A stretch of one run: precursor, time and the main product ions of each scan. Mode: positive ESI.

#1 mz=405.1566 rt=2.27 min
127.0363:32
129.0306:4
130.0680:28
146.0653:8
150.0386:3
158.0626:78
159.0694:9
174.0585:3
176.0722:100
177.0801:4
185.0948:7
190.0358:3
216.0509:5
241.1213:3
251.1034:6
252.1050:4
284.0835:3
302.0965:29
303.0951:5
318.0894:4
361.1652:7

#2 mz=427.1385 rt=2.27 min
109.1058:6
149.0191:8
164.0029:29
164.9210:5
166.0932:6
177.1023:5
192.0005:6
199.0595:37
200.0644:11
204.0236:7
207.0816:11
211.1100:5
217.0698:5
291.0981:10
294.0342:5
324.0747:19
340.0716:100
341.0703:22
342.0676:13
380.1263:6

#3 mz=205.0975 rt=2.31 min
89.0433:6
90.0511:7
91.0589:36
92.0636:6
103.0588:15
115.0580:89
116.0609:13
117.0602:57
118.0688:100
119.0731:11
127.0583:10
130.0687:61
131.0721:13
132.0833:37
142.0670:29
143.0750:91
144.0831:47
146.0627:22
147.0688:6
158.0598:5
160.0807:6
170.0599:13

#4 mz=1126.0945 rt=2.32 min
46.9966:4
115.0841:4
146.0596:7
188.0733:81
189.0736:4
205.0974:100
206.1018:10
227.0755:7
372.2016:4
505.0899:4
922.0203:13

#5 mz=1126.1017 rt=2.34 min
91.0625:5
188.0715:82
189.0761:7
205.0967:100
206.1029:11
223.1131:3
463.0963:3
922.0174:18
923.0029:6

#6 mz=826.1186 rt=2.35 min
188.0704:41
205.1001:23
206.1109:6
249.0580:5
478.0285:6
621.9687:10
622.0273:100
623.0087:17

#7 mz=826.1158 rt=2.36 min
188.0706:52
205.0981:33
206.0956:8
300.0594:5
372.1492:4
375.1477:5
381.9955:6
417.0606:4
585.9828:5
622.0287:100
623.0292:22
815.6431:5
816.9288:5

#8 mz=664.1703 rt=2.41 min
145.0633:5
155.0797:4
159.0625:5
177.0322:16
231.0411:12
254.0621:11
259.1091:7
261.1261:5
293.0978:32
335.0798:5
357.0862:6
437.1512:80
438.1503:19
439.1534:8
503.1623:7
535.1334:14
548.1832:5
566.1938:100
567.1905:18
568.2037:8
589.1321:7
664.1769:23

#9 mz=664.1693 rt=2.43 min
142.0888:5
177.0349:20
184.0972:9
231.0436:10
259.1100:12
261.1254:12
293.0980:45
294.1018:7
325.0977:6
335.0833:7
359.1040:5
437.1507:100
438.1550:21
439.1504:13
491.1624:10
503.1587:5
535.1303:12
548.1807:10
566.1931:86
567.1954:17
568.1979:8
664.1737:20

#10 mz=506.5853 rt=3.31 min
86.1029:18
87.1035:18
98.0291:17
115.0889:11
120.0834:11
129.1064:12
185.0567:72
185.0901:10
203.0674:40
204.0674:13
226.1151:34
226.1562:55
231.0629:44
232.0630:10
234.1103:13
314.1327:13
331.1607:100
332.1604:20
373.2208:10
459.2541:11
474.2693:14
502.2674:19

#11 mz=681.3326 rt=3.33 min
129.1031:11
136.0779:52
164.0743:5
183.1516:23
208.1216:5
211.1469:23
226.1574:18
227.1579:5
233.0909:8
247.1282:7
251.1039:26
252.1076:8
279.0969:53
280.1036:8
344.1829:100
345.1839:19
442.2310:6
542.2850:15
558.2606:10
601.2753:7
622.0304:14
681.3312:12

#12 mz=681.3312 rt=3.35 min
101.0735:4
136.0789:26
183.1506:19
207.1127:4
211.1452:16
212.1446:4
226.1544:12
233.0995:6
247.1275:9
251.1014:20
252.1060:6
279.0992:36
280.0946:6
344.1788:100
345.1835:17
504.2550:4
542.2914:8
542.7911:5
558.2708:4
617.3180:7
622.0336:6
681.3361:15

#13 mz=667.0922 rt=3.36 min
130.0552:15
143.1213:14
148.0650:12
159.0757:15
171.1126:16
173.0954:8
187.0734:24
187.1081:8
215.1019:14
217.0821:18
227.0664:84
228.0750:9
245.0762:33
258.1094:19
288.1152:31
316.1111:100
317.1174:21
387.1487:66
387.2042:9
388.1536:13
486.2226:15
622.0137:8

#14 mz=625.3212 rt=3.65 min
143.1203:4
212.1013:3
540.0013:4
622.0298:100
623.0305:38

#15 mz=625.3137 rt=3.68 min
110.0765:4
120.0861:5
129.1072:12
197.1247:4
217.0844:4
240.1348:4
331.9532:5
393.9615:7
411.9809:3
413.9869:5
416.9573:4
455.9850:5
475.9860:4
477.9869:7
540.0021:12
541.0078:5
542.0214:4
558.0128:7
559.0171:7
585.2350:3
622.0294:100
623.0300:63

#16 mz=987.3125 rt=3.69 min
139.0616:12
315.1861:12
322.2266:13
365.2820:11
411.2099:13
480.1974:18
549.1976:15
675.8243:12
891.3370:21
943.9648:11
963.5807:11
971.4658:14
971.6573:12
976.0621:13
984.6116:15
984.6528:16
984.7971:13
985.4964:25
987.3130:100

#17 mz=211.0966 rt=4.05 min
77.0446:16
105.0369:100
106.0412:9
149.0613:17
150.0614:3

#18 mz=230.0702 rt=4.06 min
77.0429:4
95.0534:5
105.0379:100
106.0414:14
114.0939:4
149.0623:35
150.0653:15
225.0958:3

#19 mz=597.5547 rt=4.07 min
84.0898:9
120.0843:17
129.1043:31
171.1157:15
176.1080:7
177.1018:7
181.0956:8
221.1293:100
222.1305:12
226.1219:10
226.1554:11
234.0979:6
244.1379:5
249.1221:27
277.1209:8
314.1361:5
331.1602:18
346.1640:7
373.2318:7
459.2511:7
462.2512:7
574.2744:8

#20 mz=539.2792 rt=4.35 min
105.1150:8
129.1069:6
130.0586:6
148.0061:100
149.0160:12
150.0038:24
153.0825:7
156.0754:10
211.0076:6
231.1713:6
237.1267:7
375.2244:6
377.2458:6
395.2563:13
413.2646:19
484.2493:10
502.2235:11
502.2595:14
503.2660:10
520.2597:11
521.2661:9
522.2688:11

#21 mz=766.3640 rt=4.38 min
86.1005:16
101.0761:13
102.0596:26
104.0584:14
120.0853:26
129.1050:29
136.0791:43
149.0774:21
180.1011:43
186.1271:17
187.1464:43
201.1249:44
215.1433:28
260.1063:100
303.1707:30
304.1122:20
339.1169:24
373.1890:23
374.1905:13
393.2233:21
401.1707:16
464.2036:15

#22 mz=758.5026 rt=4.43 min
110.0799:11
129.1061:10
136.0769:7
181.0862:6
185.1232:7
187.1405:8
191.1386:6
209.0861:8
215.1418:6
231.1204:9
232.1072:7
260.1032:9
299.1992:7
317.2087:23
318.2192:14
335.2191:23
336.2230:6
353.2310:100
354.2370:23
375.2084:6
393.2197:64
394.2242:7

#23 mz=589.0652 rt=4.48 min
343.1634:100
344.1695:20
466.2302:12
467.2365:16
468.2475:12
469.2538:9

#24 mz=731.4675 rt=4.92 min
93.0465:6
101.0719:5
127.0911:5
129.1021:9
175.0910:5
184.0817:5
185.1359:11
185.1654:7
193.1322:7
237.1016:5
303.2242:6
353.2285:6
359.2349:5
375.2049:7
376.2202:5
377.2276:100
378.2034:5
378.2334:6
379.2263:12
485.2632:6
503.2370:5
523.2234:6

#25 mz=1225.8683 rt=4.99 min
355.2600:35
356.2660:10
373.2725:100
374.2744:29
375.2784:3
391.2820:52
392.2856:9
409.2922:16
410.2982:5
817.5827:17
818.5909:11
819.5850:3

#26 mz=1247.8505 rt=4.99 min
233.1476:3
373.2771:6
378.1628:3
391.2790:10
426.3175:28
427.3278:13
428.3228:8
429.2599:13
430.2461:5
431.2783:44
432.2810:17
449.2866:5
817.5890:4
818.5920:12
839.4777:7
839.5636:100
840.5608:43
841.5654:14

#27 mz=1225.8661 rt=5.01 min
203.1038:5
355.2599:37
356.2750:11
371.2467:5
373.2723:100
374.2785:17
375.2150:8
375.2826:7
391.2795:20
392.2848:13
409.2903:5
431.2676:5
462.2656:5
528.2762:5
815.4352:9
817.5794:12
818.5609:5
894.5040:5
1085.5496:5
1222.0054:6
1222.8873:5
1223.9745:5

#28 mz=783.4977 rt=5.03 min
129.1105:6
136.0732:9
212.0762:9
216.1356:6
250.0886:7
320.2329:8
325.1096:7
327.0985:6
330.1742:9
332.1912:8
355.2570:6
356.0919:7
373.1921:10
375.2124:100
376.2150:20
377.2227:17
431.2833:7
465.1399:7
551.2962:7
689.1672:6
780.2845:7
781.4062:7

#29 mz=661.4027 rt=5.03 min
116.0740:8
145.1054:5
151.1467:5
164.0712:43
165.0825:6
167.1000:7
173.1315:8
182.0821:100
183.0834:11
186.0988:7
189.0867:6
213.1181:6
219.1471:8
227.1408:6
250.1778:8
289.1533:5
301.2153:11
355.2682:6
375.2062:8
377.2401:6
643.3879:13

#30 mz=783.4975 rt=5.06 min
139.0874:5
165.1284:5
169.1023:5
173.1360:4
203.1561:5
275.1918:6
276.2114:5
293.2200:5
301.2144:7
319.2273:7
320.2263:7
337.2335:23
355.2625:6
372.2696:5
373.2759:6
375.2140:48
376.2154:12
377.2279:100
378.2348:19
431.2727:9
730.4357:5
772.3613:6

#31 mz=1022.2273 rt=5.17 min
355.2618:12
356.2640:3
373.2736:39
374.2759:14
391.2310:6
391.2842:100
392.2852:19
393.2908:5
613.2944:4
817.5848:34
818.5034:4
818.5864:20
819.5737:7

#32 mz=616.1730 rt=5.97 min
102.0952:5
123.0488:5
134.0592:6
148.0077:5
188.0942:11
283.0127:7
311.2597:13
312.2668:11
337.2508:10
411.2680:7
463.2723:13
480.2884:5
481.2791:5
482.2882:8
484.2367:5
512.2716:5
530.2834:6
557.1667:47
558.1521:12
560.2943:5
614.1827:9
616.1748:100

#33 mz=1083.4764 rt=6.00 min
86.1004:4
104.1118:22
105.1124:7
143.1188:3
305.1413:4
468.3067:100
469.3081:10
470.3094:5
471.3145:4
490.2910:47
491.2322:4
491.2963:5
539.3000:3
614.1803:5
616.1807:30
617.1797:4
1007.6378:4
1013.4327:4
1014.2546:3
1081.4807:7
1083.4736:33

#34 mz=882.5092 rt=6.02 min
104.1109:11
184.0746:20
450.2966:4
468.3066:100
469.3099:23
470.3138:4

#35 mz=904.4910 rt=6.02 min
104.1114:17
431.2149:16
432.2196:5
490.2891:100
491.2926:23
492.3004:4

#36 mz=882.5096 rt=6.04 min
104.1121:9
184.0744:16
450.2962:4
468.3073:100
469.3097:26
470.3105:5
490.2863:5

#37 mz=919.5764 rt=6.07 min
104.1086:6
129.1024:6
157.0836:5
184.0750:11
311.2583:9
450.2935:10
452.2934:4
468.3094:100
469.3074:20
470.3109:6
490.2856:19
491.2939:4
494.3319:9
495.3291:4
502.2913:12
514.2784:7
516.2939:15
517.3150:6
591.3530:4
787.3372:4
819.2856:4
875.4539:4

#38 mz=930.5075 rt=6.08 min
104.1129:5
146.9870:4
184.0761:5
311.2604:3
437.1914:3
457.2311:21
458.2375:6
490.2925:5
516.3041:100
517.3088:24
518.3239:7
540.3013:4

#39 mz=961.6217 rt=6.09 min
102.0594:5
104.1114:33
129.0983:5
160.0780:4
174.0931:6
184.0732:100
185.0692:5
219.1638:4
450.3024:6
457.2279:13
458.2429:6
468.3040:77
469.3131:14
482.2759:5
490.2914:22
494.3187:79
495.2685:4
495.3347:12
516.3021:34
517.3209:5
518.2955:8
711.8992:4

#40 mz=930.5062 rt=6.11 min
104.1129:17
143.1182:4
146.9885:5
172.1114:5
199.1408:5
216.0588:5
245.1218:5
345.1528:5
452.2708:10
457.2312:18
458.2289:6
458.2607:5
459.2240:5
480.3135:5
490.2934:14
512.3337:5
516.3031:100
517.3000:30
518.3202:14
540.3071:10
784.0972:5
873.1097:5

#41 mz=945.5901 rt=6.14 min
104.1097:7
184.0740:100
185.0747:3
431.2171:4
432.2307:3
435.1828:3
452.2768:6
474.2599:8
490.2927:8
494.3209:87
495.3215:25
496.2384:30
496.3271:5
497.2424:6
517.3091:4
518.3188:5

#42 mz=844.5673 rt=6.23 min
104.1126:8
189.1605:3
198.0606:4
216.0639:3
280.2646:3
281.2583:3
311.2575:86
312.2568:18
391.2180:5
393.2406:4
434.2681:28
435.2632:6
452.1787:4
452.2725:100
453.2820:27
454.2840:6
457.2337:8
494.3453:3
516.3083:20
517.3093:4
518.3083:5

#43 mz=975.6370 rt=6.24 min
86.0987:4
104.1103:29
105.1130:3
184.0752:48
185.0769:9
285.1502:6
311.2478:3
457.2353:6
464.3024:3
482.2231:4
482.3261:54
483.3314:17
494.3239:100
495.3246:41
496.3297:8
505.1582:3
516.0971:3
516.3035:46
517.3040:14
565.2507:3
944.5361:4
975.6387:15

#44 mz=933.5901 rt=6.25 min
104.1105:15
184.0757:16
457.2282:4
458.2342:3
494.3225:100
495.3230:33
496.3297:5
516.3048:40
517.3043:13
518.3154:4
544.3325:6
931.5824:3

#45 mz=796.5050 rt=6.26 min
104.1108:23
457.2302:39
458.2338:11
516.3037:100
517.3062:24
518.3120:5

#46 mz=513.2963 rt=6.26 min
104.1109:33
146.9845:6
311.2544:6
457.2305:100
458.2348:6

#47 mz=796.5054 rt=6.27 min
104.1105:20
457.2313:42
458.2333:7
516.3036:100
517.3087:31
518.3087:7

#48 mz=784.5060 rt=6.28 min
104.1114:29
184.0738:4
357.2780:7
445.2301:35
446.2308:8
504.3038:100
505.3064:25
506.3044:4

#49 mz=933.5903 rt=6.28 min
104.1102:18
141.0414:4
184.0757:32
265.1168:5
318.2762:5
464.3112:5
478.2909:4
482.2384:4
482.3195:100
483.2534:12
483.3244:22
494.2473:4
494.3240:37
495.3211:18
504.3032:19
505.3077:6
516.3076:16
517.3091:11
520.3274:4
542.3165:68
543.3224:23
544.3102:4

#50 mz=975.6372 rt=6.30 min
104.1110:16
184.0744:20
482.3236:100
483.3244:21
484.3237:4
494.3223:77
495.3283:19
496.3265:7
504.3044:19
520.3352:3
542.3198:4
585.4316:4
975.6423:33

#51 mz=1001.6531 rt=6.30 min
104.1117:13
184.0742:72
185.0792:6
445.2317:5
464.3127:3
482.3242:100
483.3272:22
484.3277:3
496.3390:4
502.3235:3
504.3062:35
505.3089:10
516.3052:17
517.3104:4
520.3396:80
521.3443:24
522.3455:3
542.3209:4
1001.6611:27

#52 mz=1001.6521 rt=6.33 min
104.1108:32
184.0745:100
385.2679:19
445.2363:14
459.2304:8
478.2891:11
482.3251:83
483.3182:22
500.2631:10
504.2246:10
504.3053:93
505.3095:19
516.3000:20
517.3143:8
518.3239:8
520.3425:96
521.3421:33
522.2460:8
524.2698:8
566.3251:11
997.6241:13
1001.6601:16

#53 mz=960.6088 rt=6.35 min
104.1121:9
184.0743:11
337.2710:5
338.2763:5
478.2870:13
479.2933:10
482.3210:100
483.3271:28
484.3226:5
566.3287:5
567.3209:3

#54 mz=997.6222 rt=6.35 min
104.1138:16
184.0751:29
478.2909:8
478.3229:8
482.3187:8
482.3395:8
494.3189:33
495.3221:12
500.2747:8
500.3223:5
502.3399:7
504.3036:12
505.2906:5
516.3079:36
517.3055:7
520.3363:100
521.3453:27
522.2548:10
522.3414:5
524.2659:5
542.3308:7
997.6184:5

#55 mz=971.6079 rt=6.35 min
104.1117:6
184.0741:16
468.3230:3
476.3218:4
478.3271:7
482.2895:3
482.3288:7
483.3306:6
494.3206:100
495.3274:19
496.3150:4
500.2708:7
504.3124:8
506.3187:3
516.3049:5
520.3450:4
542.3206:8
544.3342:4
616.3596:3

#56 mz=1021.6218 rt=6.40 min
104.1111:18
184.0774:9
482.3251:4
483.2468:4
495.3234:4
504.3035:5
505.3076:4
520.2715:4
520.3372:100
521.3372:32
522.3463:8
542.3192:48
543.3236:17
544.3365:41
545.3365:17
568.3317:4

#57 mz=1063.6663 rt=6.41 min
104.1111:28
184.0726:5
483.2490:9
494.3199:3
520.3381:73
521.3450:21
522.3434:3
542.3206:100
543.3224:25
544.3370:56
545.3406:16
546.3516:4
566.3196:5
568.3343:4
590.3101:3
623.4382:3
1061.6495:16
1063.6724:21

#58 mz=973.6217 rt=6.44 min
104.1102:11
184.0749:16
495.3290:3
508.3389:5
509.3412:3
520.3377:100
521.3419:27
522.3426:6
542.3228:6

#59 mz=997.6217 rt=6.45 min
104.1103:31
184.0758:33
313.2700:17
457.2258:6
483.2477:16
483.3455:5
484.2436:9
494.3203:7
496.3121:9
508.3326:8
516.2936:5
518.3244:10
520.3400:100
521.3433:42
530.3209:19
531.3298:9
542.2614:7
542.3177:94
543.3290:27
544.3358:71
545.3427:28
590.3279:8

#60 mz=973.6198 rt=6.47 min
104.1106:15
184.0744:100
185.0762:6
313.2765:5
459.2423:17
460.2531:5
466.3246:7
478.3303:6
482.3143:11
488.3058:4
496.3343:92
497.3387:29
508.3391:13
509.3435:4
518.3186:60
519.3193:25
520.2692:8
520.3380:78
521.2965:4
521.3373:18
522.3524:6
542.3289:7

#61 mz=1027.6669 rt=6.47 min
104.1122:22
184.0740:23
313.2734:8
454.2853:4
459.2453:9
471.2634:6
496.3353:19
497.3405:9
508.3368:14
509.3398:7
518.3186:100
519.3207:23
520.3336:42
521.3471:13
522.3520:5
528.3500:6
530.3188:59
531.3203:14
542.3227:6
1013.6441:6
1025.6639:21
1027.6770:6

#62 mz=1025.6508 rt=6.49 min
104.0595:3
104.1129:6
120.0876:3
184.0725:23
313.2687:7
454.2920:7
496.3372:100
497.3376:25
518.3215:47
519.3262:9
520.3319:24
521.3301:4
530.3164:6
531.3257:5
542.3088:4
544.3365:5
568.3436:5
570.2722:3
1013.6404:6
1025.6538:18

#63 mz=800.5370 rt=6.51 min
146.9838:12
313.2726:5
459.2449:42
460.2502:10
518.3192:100
519.3228:25
520.3267:3

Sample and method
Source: Mus musculus
Acquired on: maXis 4G
Sample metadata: extract: methanol-water (7:3); material: colon; treatment: taurocholic acid gavage
Dataset: Bile acids gavage experiment
Tags: bile acids, mice
